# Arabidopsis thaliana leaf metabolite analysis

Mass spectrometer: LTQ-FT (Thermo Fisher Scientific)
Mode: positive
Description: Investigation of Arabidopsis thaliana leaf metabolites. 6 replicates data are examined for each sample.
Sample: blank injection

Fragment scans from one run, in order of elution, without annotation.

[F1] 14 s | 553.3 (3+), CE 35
VS (above 50% of base peak): 632.0, 690.5
S (20-50%): 481.1, 533.5, 541.9, 575.4, 621.6, 676.5, 733.1
M (5-20%): 425.8, 457.1, 622.5, 691.4, 747.0

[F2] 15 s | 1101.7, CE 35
VS (above 50% of base peak): 665.3
S (20-50%): 666.4, 1043.4, 1083.6
M (5-20%): 485.1, 607.3, 647.0, 667.3, 891.8, 893.1, 1044.5
W (below 5%): 486.2, 1045.6, 1046.5

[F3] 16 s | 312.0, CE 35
VS (above 50% of base peak): 246.1, 282.0, 284.0
S (20-50%): 204.0, 244.1, 247.1, 248.0, 267.9, 270.0, 283.1
M (5-20%): 177.0, 202.0, 245.3, 269.1

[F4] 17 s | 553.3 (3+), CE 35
VS (above 50% of base peak): 690.5
S (20-50%): 425.9, 542.2, 575.4, 631.7, 632.5, 676.5, 681.9, 691.4, 702.2, 733.2
M (5-20%): 541.4, 621.6, 622.6

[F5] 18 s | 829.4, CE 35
VS (above 50% of base peak): 583.4
S (20-50%): 584.3
M (5-20%): 344.3, 631.9, 645.1, 680.3, 692.4, 701.2, 707.6, 709.8, 710.5, 811.9, 812.7, 820.9

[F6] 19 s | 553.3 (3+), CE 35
VS (above 50% of base peak): 575.5, 632.1, 690.5
S (20-50%): 425.7, 457.2, 541.9, 621.9, 676.7, 682.1, 701.5, 733.1
M (5-20%): 489.5, 547.2, 691.4

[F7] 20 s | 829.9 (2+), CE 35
VS (above 50% of base peak): 583.4
S (20-50%): 584.4, 710.1, 1058.4, 1075.4
M (5-20%): 632.2, 680.3, 701.2, 811.7, 812.3, 813.1, 821.1, 1059.4, 1076.4

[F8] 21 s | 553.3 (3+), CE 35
VS (above 50% of base peak): 690.5
S (20-50%): 425.9, 451.8, 457.1, 533.6, 541.7, 575.5, 632.0, 676.6, 701.6, 733.1
M (5-20%): 527.9, 538.5, 691.6

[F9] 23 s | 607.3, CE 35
VS (above 50% of base peak): 395.2
S (20-50%): 396.1
M (5-20%): 363.2
W (below 5%): 227.2, 265.1, 364.2, 393.3, 575.3, 576.3, 591.2, 593.3

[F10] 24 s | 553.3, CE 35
VS (above 50% of base peak): 457.0, 468.1, 528.0, 533.3, 541.8
S (20-50%): 425.7, 451.3, 460.7, 481.2, 482.0, 498.4, 529.4, 534.2, 538.2

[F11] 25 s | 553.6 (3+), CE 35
VS (above 50% of base peak): 632.2, 690.5
S (20-50%): 541.9, 575.5, 622.0, 676.5, 681.7, 701.5
M (5-20%): 425.8, 451.4, 456.9, 481.2, 691.5, 732.8

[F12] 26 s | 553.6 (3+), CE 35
VS (above 50% of base peak): 632.0, 690.5
S (20-50%): 533.5, 538.5, 541.8, 575.5, 622.0, 676.5, 701.5, 732.8
M (5-20%): 425.9, 451.4, 529.5, 682.0

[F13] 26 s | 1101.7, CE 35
VS (above 50% of base peak): 665.4
S (20-50%): 666.3, 1043.5
M (5-20%): 485.4, 486.3, 607.4, 647.4, 648.4, 891.6, 892.4, 893.4, 1044.4, 1083.5, 1084.6

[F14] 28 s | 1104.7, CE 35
VS (above 50% of base peak): 665.3
S (20-50%): 666.3, 1043.5
M (5-20%): 485.5, 486.4, 607.4, 647.4, 648.4, 667.3, 891.6, 892.4, 1044.4, 1083.6, 1084.6

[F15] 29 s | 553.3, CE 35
VS (above 50% of base peak): 533.6, 541.8
S (20-50%): 425.9, 451.3, 457.0, 460.8, 468.1, 481.4, 498.3, 504.5, 520.0, 527.5, 538.2
M (5-20%): 490.0

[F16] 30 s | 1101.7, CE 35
VS (above 50% of base peak): 665.4
S (20-50%): 666.3, 1043.4, 1083.6
M (5-20%): 485.4, 486.3, 607.4, 647.4, 648.4, 892.5, 893.4, 1044.4, 1084.6
W (below 5%): 891.6

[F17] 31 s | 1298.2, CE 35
VS (above 50% of base peak): 609.2, 610.3, 1250.1, 1266.1, 1266.8
S (20-50%): 840.2, 1191.8, 1216.6, 1223.6, 1251.1, 1252.3, 1259.2, 1276.7
M (5-20%): 1218.8

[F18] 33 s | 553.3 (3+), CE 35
VS (above 50% of base peak): 575.5, 631.9, 690.5
S (20-50%): 457.2, 481.4, 533.9, 538.4, 542.4, 622.0, 633.0, 676.3, 681.6, 691.5, 733.5

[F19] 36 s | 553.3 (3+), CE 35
VS (above 50% of base peak): 690.5
S (20-50%): 425.9, 457.1, 541.7, 542.5, 575.4, 621.9, 631.7, 632.4, 676.5, 691.5, 701.5, 733.0, 747.0

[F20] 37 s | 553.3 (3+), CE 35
VS (above 50% of base peak): 575.5, 632.1, 690.3, 691.0
S (20-50%): 425.9, 468.0, 533.4, 541.8, 547.5, 621.6, 676.5, 701.6, 733.1
M (5-20%): 681.9

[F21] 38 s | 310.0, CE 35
VS (above 50% of base peak): 246.0, 282.1
S (20-50%): 204.1, 244.1, 245.1, 247.2, 268.0
M (5-20%): 175.0, 177.1, 202.0, 209.1, 280.0, 281.2, 283.1

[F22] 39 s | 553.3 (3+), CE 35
VS (above 50% of base peak): 631.8, 690.6
S (20-50%): 425.9, 527.9, 541.9, 575.4, 621.9, 632.5, 676.5, 681.6, 691.4, 701.6, 733.0
M (5-20%): 457.0

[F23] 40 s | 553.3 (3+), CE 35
VS (above 50% of base peak): 541.7, 575.3, 632.0, 690.3, 691.0
S (20-50%): 425.9, 457.2, 538.5, 542.5, 575.9, 622.0, 676.3, 701.6, 733.0

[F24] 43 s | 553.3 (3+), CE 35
VS (above 50% of base peak): 632.0, 690.3, 691.0
S (20-50%): 457.1, 467.9, 529.4, 538.4, 542.4, 575.3, 576.0, 621.9, 676.5, 701.6, 733.1

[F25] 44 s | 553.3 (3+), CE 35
VS (above 50% of base peak): 542.0, 575.4, 632.0, 677.1, 690.2, 691.0, 733.1
S (20-50%): 529.5, 533.0, 534.1, 621.9, 623.1, 676.4, 701.5

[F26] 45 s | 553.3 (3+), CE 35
VS (above 50% of base peak): 690.5
S (20-50%): 457.1, 533.5, 541.8, 575.5, 632.0, 676.5
M (5-20%): 425.8, 460.7, 538.4, 681.6, 691.6, 702.0, 747.1

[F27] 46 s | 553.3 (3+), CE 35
VS (above 50% of base peak): 631.9, 690.5
S (20-50%): 425.9, 457.0, 541.9, 547.3, 576.0, 676.6, 691.5, 701.6, 733.1
M (5-20%): 451.4, 481.3, 682.0

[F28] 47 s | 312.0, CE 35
VS (above 50% of base peak): 246.0, 284.0
S (20-50%): 204.0, 247.0, 248.0, 270.0, 282.0, 283.0
M (5-20%): 211.1, 244.0, 245.1, 268.0, 268.9, 285.0

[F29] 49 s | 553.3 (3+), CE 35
VS (above 50% of base peak): 690.6
S (20-50%): 451.3, 457.0, 538.5, 541.9, 575.4, 622.0, 631.8, 632.4, 676.5, 691.5, 701.6
M (5-20%): 682.0, 747.0

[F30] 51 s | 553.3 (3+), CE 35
VS (above 50% of base peak): 632.0, 690.5
S (20-50%): 460.8, 533.5, 575.4, 676.5, 691.4, 747.2
M (5-20%): 451.5, 541.5, 542.2, 622.4, 702.0, 732.9
